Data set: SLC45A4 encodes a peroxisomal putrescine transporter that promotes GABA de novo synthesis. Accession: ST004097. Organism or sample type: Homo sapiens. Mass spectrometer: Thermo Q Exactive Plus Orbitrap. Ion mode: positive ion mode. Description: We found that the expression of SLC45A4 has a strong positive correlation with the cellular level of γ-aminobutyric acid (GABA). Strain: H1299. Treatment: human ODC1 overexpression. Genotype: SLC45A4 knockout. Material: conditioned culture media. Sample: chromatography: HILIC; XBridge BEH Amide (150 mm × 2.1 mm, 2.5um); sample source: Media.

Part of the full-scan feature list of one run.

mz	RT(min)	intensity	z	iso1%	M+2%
503.331	5.24	6.0e4	-	-	-
525.344	5.24	5.5e4	-	-	-
209.139	5.24	5.5e4	-	-	-
241.116	5.24	4.7e4	-	-	-
372.260	5.24	4.5e4	-	-	-
280.191	5.24	4.4e4	-	-	-
263.160	5.25	2.4e5	-	-	-
136.076	5.25	2.2e5	-	-	-
165.055	5.25	2.0e5	-	-	-
219.134	5.25	1.9e5	-	-	-
297.218	5.25	1.3e5	-	-	-
504.338	5.25	1.0e5	-	-	-
437.291	5.25	9.6e4	2	55	-
680.443	5.25	8.0e4	-	-	-
395.239	5.25	7.3e4	-	-	-
200.969	5.25	6.4e4	-	-	-
267.181	5.25	6.3e4	-	-	-
123.044	5.25	6.3e4	-	-	-
344.207	5.25	5.8e4	-	-	-
724.470	5.25	5.6e4	-	-	-
369.224	5.25	5.1e4	-	-	-
355.233	5.25	5.0e4	-	-	-
368.255	5.25	4.7e4	-	-	-
371.252	5.25	4.7e4	-	-	-
207.018	5.26	1.4e5	-	-	-
178.987	5.26	1.1e5	-	-	-
194.998	5.26	1.0e5	-	-	-
226.034	5.26	8.8e4	-	-	-
608.386	5.26	6.3e4	-	-	-
174.149	5.26	5.8e4	-	-	-
289.162	5.26	4.6e4	-	-	-
227.188	5.26	5.9e4	-	-	-
476.308	5.27	1.6e5	1	29	-
520.334	5.27	1.2e5	-	-	-
138.055	5.27	1.1e5	-	-	-
564.360	5.27	8.9e4	-	-	-
209.013	5.27	5.3e4	-	-	-
214.984	5.27	9.1e4	-	-	-
433.284	5.27	5.0e4	-	-	-
90.092	5.28	9.9e4	-	-	-
208.935	5.28	8.6e4	-	-	-
282.120	5.29	7.5e4	-	-	-
607.374	5.29	4.5e4	-	-	-
432.281	5.30	2.3e5	-	-	-
185.165	5.30	1.0e5	-	-	-
345.232	5.30	8.4e4	-	-	-
629.386	5.30	4.5e4	-	-	-
672.410	5.30	1.3e5	2	72	-
694.423	5.30	1.1e5	2	70	-
253.045	5.30	8.0e4	-	-	-
163.100	5.30	8.0e4	-	-	-
240.152	5.30	7.1e4	-	-	-
305.158	5.30	5.8e4	-	-	-
628.885	5.31	1.2e5	-	-	-
738.449	5.31	5.4e4	-	-	-
606.370	5.31	1.9e5	2	60	-
650.396	5.31	1.6e5	2	53	-
257.179	5.31	8.0e4	-	-	-
389.258	5.31	7.2e4	-	-	-
540.833	5.31	7.2e4	-	-	-
716.436	5.31	6.7e4	2	78	-
141.102	5.31	5.3e4	-	-	-
107.967	5.32	1.2e5	-	-	-
140.082	5.33	4.6e4	-	-	-
628.384	5.34	1.9e5	-	-	-
584.357	5.34	1.6e5	2	60	-
562.344	5.34	1.6e5	2	58	-
540.331	5.34	1.4e5	-	-	-
474.292	5.34	9.8e4	-	-	-
240.181	5.34	8.8e4	-	-	-
253.175	5.34	5.7e4	-	-	-
183.161	5.34	4.8e4	-	-	-
213.153	5.34	4.4e4	-	-	-
518.318	5.34	1.2e5	-	-	-
496.305	5.34	1.0e5	2	59	-
323.197	5.35	5.5e4	-	-	-
322.213	5.36	7.8e4	-	-	-
518.820	5.36	7.3e4	-	-	-
430.266	5.36	6.2e4	-	-	-
452.278	5.36	6.2e4	-	-	-
128.954	5.37	1.3e5	-	-	-
174.113	5.37	9.9e4	-	-	-
261.131	5.38	1.3e5	-	-	-
177.039	5.38	6.6e4	-	-	-
282.155	5.38	5.4e4	-	-	-
218.108	5.38	5.0e4	-	-	-
203.092	5.38	4.4e4	-	-	-
203.996	5.38	6.6e4	-	-	-
225.196	5.38	4.4e4	-	-	-
166.055	5.40	5.7e4	-	-	-
154.005	5.41	4.8e4	-	-	-
89.055	5.41	4.5e4	-	-	-
183.010	5.42	5.5e4	-	-	-
146.019	5.42	5.3e4	-	-	-
141.984	5.42	1.5e5	-	-	-
262.982	5.42	1.1e5	-	-	-
180.979	5.42	1.1e5	-	-	-
241.973	5.42	5.6e4	-	-	-
247.004	5.42	4.5e4	-	-	-
178.123	5.43	1.9e5	-	-	-
309.218	5.44	7.0e4	-	-	-
206.028	5.44	6.2e4	-	-	-
204.994	5.44	1.4e5	-	-	-
574.912	5.44	1.1e5	-	-	-
159.970	5.44	1.1e5	-	-	-
184.057	5.44	7.0e4	-	-	-
592.940	5.44	6.0e4	-	-	-
183.062	5.45	7.0e4	-	-	-
187.058	5.45	6.2e4	-	-	-
225.072	5.45	1.7e5	-	-	-
200.034	5.45	1.6e5	-	-	-
158.013	5.45	6.4e4	-	-	-
318.264	5.45	5.6e4	-	-	-
126.067	5.45	4.5e4	-	-	-
167.049	5.46	1.6e5	-	-	-
256.024	5.46	6.0e4	-	-	-
591.939	5.47	1.9e5	-	-	-
610.933	5.47	1.1e5	-	-	-
550.912	5.47	6.3e4	-	-	-
533.884	5.47	4.5e4	-	-	-
280.954	5.48	1.0e5	-	-	-
201.074	5.48	8.6e4	-	-	-
166.052	5.48	1.4e5	-	-	-
160.097	5.48	6.4e4	-	-	-
250.996	5.49	5.8e4	-	-	-
72.082	5.50	2.3e5	-	-	-
400.254	5.50	4.4e4	-	-	-
210.019	5.51	5.7e4	-	-	-
133.983	5.52	2.1e5	-	-	-
229.987	5.52	5.2e4	-	-	-
227.992	5.52	1.2e5	-	-	-
136.150	5.52	9.0e4	-	-	-
226.165	5.52	4.7e4	-	-	-
139.018	5.53	5.2e4	-	-	-
162.907	5.54	2.1e5	-	-	-
250.058	5.54	4.5e4	-	-	-
120.056	5.54	4.5e4	-	-	-
204.123	5.55	1.1e5	-	-	-
137.156	5.55	9.4e4	-	-	-
203.934	5.55	7.4e4	-	-	-
93.022	5.55	4.9e4	-	-	-
232.047	5.55	7.1e4	-	-	-
169.002	5.55	5.6e4	-	-	-
429.276	5.55	5.4e4	-	-	-
159.113	5.55	4.8e4	-	-	-
76.076	5.55	4.6e4	-	-	-
245.100	5.56	9.5e4	-	-	-
126.022	5.58	1.5e5	-	-	-
275.110	5.58	1.1e5	-	-	-
253.129	5.58	6.3e4	-	-	-
184.046	5.59	1.2e5	-	-	-
146.981	5.59	6.5e4	-	-	-
319.137	5.59	5.3e4	-	-	-
186.062	5.60	1.6e5	-	-	-
124.024	5.60	5.0e4	-	-	-
107.071	5.60	4.6e4	-	-	-
460.276	5.60	4.4e4	-	-	-
185.022	5.61	1.0e5	-	-	-
176.005	5.61	4.5e4	-	-	-
232.023	5.62	4.5e4	-	-	-
233.100	5.62	4.5e4	-	-	-
186.953	5.63	5.3e4	-	-	-
130.061	5.63	4.8e4	-	-	-
446.260	5.63	4.7e4	-	-	-
111.017	5.63	4.4e4	-	-	-
127.123	5.64	1.0e5	-	-	-
406.280	5.64	5.6e4	-	-	-
141.066	5.65	4.8e4	-	-	-
206.078	5.66	1.4e5	-	-	-
269.045	5.66	8.3e4	-	-	-
174.014	5.66	7.8e4	-	-	-
218.034	5.66	6.3e4	-	-	-
163.109	5.66	7.9e4	-	-	-
402.234	5.66	6.9e4	-	-	-
298.186	5.67	8.0e4	-	-	-
335.107	5.68	2.0e5	1	17	-
178.881	5.68	1.5e5	-	-	-
197.968	5.68	1.2e5	-	-	-
437.291	5.68	4.5e4	-	-	-
198.952	5.68	7.7e4	-	-	-
597.912	5.68	7.4e4	-	-	-
121.088	5.68	5.8e4	-	-	-
574.912	5.68	5.4e4	-	-	-
189.988	5.69	9.3e4	-	-	-
117.067	5.69	6.1e4	-	-	-
147.171	5.70	5.4e4	-	-	-
144.928	5.71	1.3e5	-	-	-
224.908	5.71	5.6e4	-	-	-
267.108	5.71	1.7e5	-	-	-
149.957	5.71	1.0e5	-	-	-
230.958	5.71	5.5e4	-	-	-
285.953	5.71	5.1e4	-	-	-
144.048	5.72	1.7e5	-	-	-
118.075	5.72	5.5e4	-	-	-
117.068	5.72	4.9e4	-	-	-
216.837	5.72	7.4e4	-	-	-
227.944	5.72	5.4e4	-	-	-
205.962	5.73	1.9e5	-	-	-
243.918	5.73	6.9e4	-	-	-
190.056	5.73	5.6e4	-	-	-
146.221	5.73	6.4e4	-	-	-
204.227	5.74	2.1e5	-	-	-
176.009	5.74	7.1e4	-	-	-
423.163	5.74	4.4e4	-	-	-
196.953	5.75	1.9e5	-	-	-
217.048	5.75	1.6e5	-	-	-
191.983	5.75	1.4e5	-	-	-
305.100	5.75	1.0e5	-	-	-
278.955	5.75	7.5e4	-	-	-
191.051	5.75	5.7e4	-	-	-
123.100	5.75	4.8e4	-	-	-
139.915	5.75	1.7e5	-	-	-
122.965	5.75	6.7e4	-	-	-
137.944	5.76	1.5e5	-	-	-
257.090	5.76	8.3e4	-	-	-
220.942	5.76	7.9e4	-	-	-
347.184	5.76	5.3e4	-	-	-
140.937	5.76	5.0e4	-	-	-
78.956	5.76	2.5e5	-	-	-
365.158	5.76	1.7e5	-	-	-
296.928	5.76	1.1e5	-	-	-
213.064	5.76	4.7e4	-	-	-
275.089	5.76	4.6e4	-	-	-
376.931	5.76	4.4e4	-	-	-
122.925	5.77	2.1e5	-	-	-
162.900	5.77	1.2e5	-	-	-
216.868	5.77	6.5e4	-	-	-
96.928	5.77	2.6e5	-	-	-
294.930	5.77	2.3e5	-	-	-
261.074	5.77	1.9e5	-	-	-
312.902	5.77	1.7e5	-	-	-
240.882	5.77	1.4e5	-	-	-
232.811	5.77	1.3e5	-	-	-
214.926	5.77	1.3e5	-	-	-
401.175	5.77	1.1e5	-	-	-
635.857	5.77	1.0e5	-	-	-
255.063	5.77	8.5e4	-	-	-
196.853	5.77	6.7e4	-	-	-
114.893	5.77	5.6e4	-	-	-
409.272	5.77	5.6e4	-	-	-
203.887	5.77	5.6e4	-	-	-
278.838	5.77	5.3e4	-	-	-
158.041	5.77	5.2e4	-	-	-
345.143	5.77	4.7e4	-	-	-
353.079	5.78	1.9e5	-	-	-
112.896	5.78	1.7e5	-	-	-
289.141	5.78	1.4e5	-	-	-
249.074	5.78	1.1e5	-	-	-
614.939	5.78	9.1e4	-	-	-
81.989	5.78	7.0e4	-	-	-
301.116	5.78	6.8e4	-	-	-
293.100	5.78	6.7e4	-	-	-
276.832	5.78	5.8e4	-	-	-
255.952	5.78	5.5e4	-	-	-
122.946	5.78	4.9e4	-	-	-
207.237	5.78	4.7e4	-	-	-
236.916	5.78	1.4e5	-	-	-
138.920	5.78	1.2e5	-	-	-
277.084	5.78	1.1e5	-	-	-
202.970	5.78	8.5e4	-	-	-
314.898	5.78	7.8e4	-	-	-
382.114	5.78	6.5e4	-	-	-
167.929	5.78	4.6e4	-	-	-
315.084	5.79	1.9e5	-	-	-
291.084	5.79	1.6e5	-	-	-
409.184	5.79	1.1e5	-	-	-
349.126	5.79	7.3e4	-	-	-
263.146	5.79	5.4e4	-	-	-
258.074	5.79	5.4e4	-	-	-
393.153	5.79	5.2e4	-	-	-
232.842	5.80	4.4e4	-	-	-
195.855	5.80	4.4e4	-	-	-
202.926	5.80	1.3e5	-	-	-
453.210	5.80	6.9e4	-	-	-
279.103	5.81	5.1e4	-	-	-
208.255	5.81	4.9e4	-	-	-
158.118	5.81	4.7e4	-	-	-
213.942	5.82	2.0e5	-	-	-
150.190	5.82	1.4e5	-	-	-
193.013	5.82	1.2e5	-	-	-
319.116	5.82	6.9e4	-	-	-
379.137	5.82	6.9e4	-	-	-
153.200	5.82	5.9e4	-	-	-
166.098	5.82	4.5e4	-	-	-
261.974	5.82	4.4e4	-	-	-
209.261	5.82	1.7e5	-	-	-
160.181	5.82	1.2e5	-	-	-
221.007	5.82	9.5e4	-	-	-
278.956	5.82	7.3e4	-	-	-
100.088	5.83	9.8e4	-	-	-
148.172	5.83	7.2e4	-	-	-
244.035	5.83	5.6e4	-	-	-
113.116	5.83	4.6e4	-	-	-
219.027	5.84	2.6e5	-	-	-
247.058	5.84	1.6e5	-	-	-
134.170	5.84	8.8e4	-	-	-
219.039	5.84	5.4e4	-	-	-
212.165	5.84	4.4e4	-	-	-
205.048	5.84	4.4e4	-	-	-
193.997	5.85	7.0e4	-	-	-
316.995	5.85	5.6e4	-	-	-
375.030	5.85	5.5e4	-	-	-
146.118	5.85	5.0e4	-	-	-
273.074	5.85	2.5e5	-	-	-
158.154	5.85	1.2e5	-	-	-
242.029	5.85	8.1e4	-	-	-
454.936	5.85	5.3e4	-	-	-
177.018	5.85	5.0e4	-	-	-
196.023	5.86	1.4e5	-	-	-
147.171	5.86	8.1e4	-	-	-
126.991	5.86	9.2e4	-	-	-
198.018	5.86	5.1e4	-	-	-
252.171	5.87	1.2e5	-	-	-
591.073	5.87	8.9e4	-	-	-
141.066	5.87	5.1e4	-	-	-
167.118	5.87	4.6e4	-	-	-
226.017	5.87	6.3e4	-	-	-
197.122	5.87	4.7e4	-	-	-
222.113	5.88	5.1e4	-	-	-
129.103	5.88	1.9e5	-	-	-
240.028	5.88	1.9e5	-	-	-
553.118	5.88	1.7e5	-	-	-
578.906	5.88	1.7e5	-	-	-
575.099	5.88	1.3e5	-	-	-
591.938	5.88	1.3e5	-	-	-
559.125	5.88	1.1e5	-	-	-
348.157	5.88	9.7e4	-	-	-
300.048	5.88	9.5e4	-	-	-
242.023	5.88	7.4e4	-	-	-
310.223	5.88	5.8e4	-	-	-
205.144	5.88	5.1e4	-	-	-
118.066	5.88	4.9e4	-	-	-
154.005	5.88	4.4e4	-	-	-
537.144	5.89	2.4e5	1	19	-
552.911	5.89	2.2e5	-	-	-
153.209	5.89	2.0e5	-	-	-
588.959	5.89	1.1e5	-	-	-
301.041	5.89	1.0e5	-	-	-
302.101	5.89	7.9e4	-	-	-
460.312	5.89	7.1e4	-	-	-
595.933	5.89	6.6e4	-	-	-
574.912	5.89	6.4e4	-	-	-
376.988	5.89	6.1e4	-	-	-
121.040	5.89	6.1e4	-	-	-
245.234	5.89	9.5e4	-	-	-
203.032	5.89	9.2e4	-	-	-
201.997	5.89	8.4e4	-	-	-
155.076	5.89	5.9e4	-	-	-
193.107	5.89	5.6e4	-	-	-
93.022	5.89	4.7e4	-	-	-
234.170	5.90	9.5e4	-	-	-
177.143	5.90	9.4e4	-	-	-
178.994	5.90	6.0e4	-	-	-
555.909	5.90	2.2e5	-	-	-
479.199	5.90	2.0e5	-	-	-
295.026	5.90	1.9e5	-	-	-
715.304	5.90	1.7e5	-	-	-
118.150	5.90	1.1e5	-	-	-
248.170	5.90	1.1e5	-	-	-
490.270	5.90	1.0e5	-	-	-
313.257	5.90	9.6e4	-	-	-
775.240	5.90	8.6e4	-	-	-
402.234	5.90	7.5e4	-	-	-
145.097	5.90	6.8e4	-	-	-
254.124	5.90	6.4e4	-	-	-
332.982	5.90	5.9e4	-	-	-
430.266	5.90	5.6e4	-	-	-
323.197	5.90	5.6e4	-	-	-
99.092	5.90	5.1e4	-	-	-
139.087	5.90	4.9e4	-	-	-
281.056	5.91	2.4e5	-	-	-
237.091	5.91	1.1e5	-	-	-
754.258	5.91	6.9e4	-	-	-
797.222	5.91	4.5e4	-	-	-
98.072	5.92	8.4e4	-	-	-
256.133	5.92	7.3e4	-	-	-
230.248	5.92	4.7e4	-	-	-
283.144	5.92	2.6e5	-	-	-
242.105	5.92	2.2e5	-	-	-
166.108	5.92	1.6e5	-	-	-
521.170	5.92	1.5e5	-	-	-
650.396	5.92	8.3e4	-	-	-
337.074	5.92	7.1e4	-	-	-
203.996	5.92	7.1e4	-	-	-
100.051	5.92	7.0e4	-	-	-
145.134	5.92	6.9e4	-	-	-
143.118	5.92	6.5e4	-	-	-
592.391	5.92	6.2e4	-	-	-
380.255	5.92	6.2e4	-	-	-
146.118	5.92	5.4e4	-	-	-
556.910	5.92	4.9e4	-	-	-
157.050	5.92	4.8e4	-	-	-
342.213	5.92	4.7e4	-	-	-
264.144	5.92	4.6e4	-	-	-
416.286	5.92	4.5e4	-	-	-
462.117	5.93	2.6e5	-	-	-
572.935	5.93	2.5e5	1	29	-
535.120	5.93	2.3e5	1	24	-
753.256	5.93	2.0e5	-	-	-
336.053	5.93	1.8e5	-	-	-
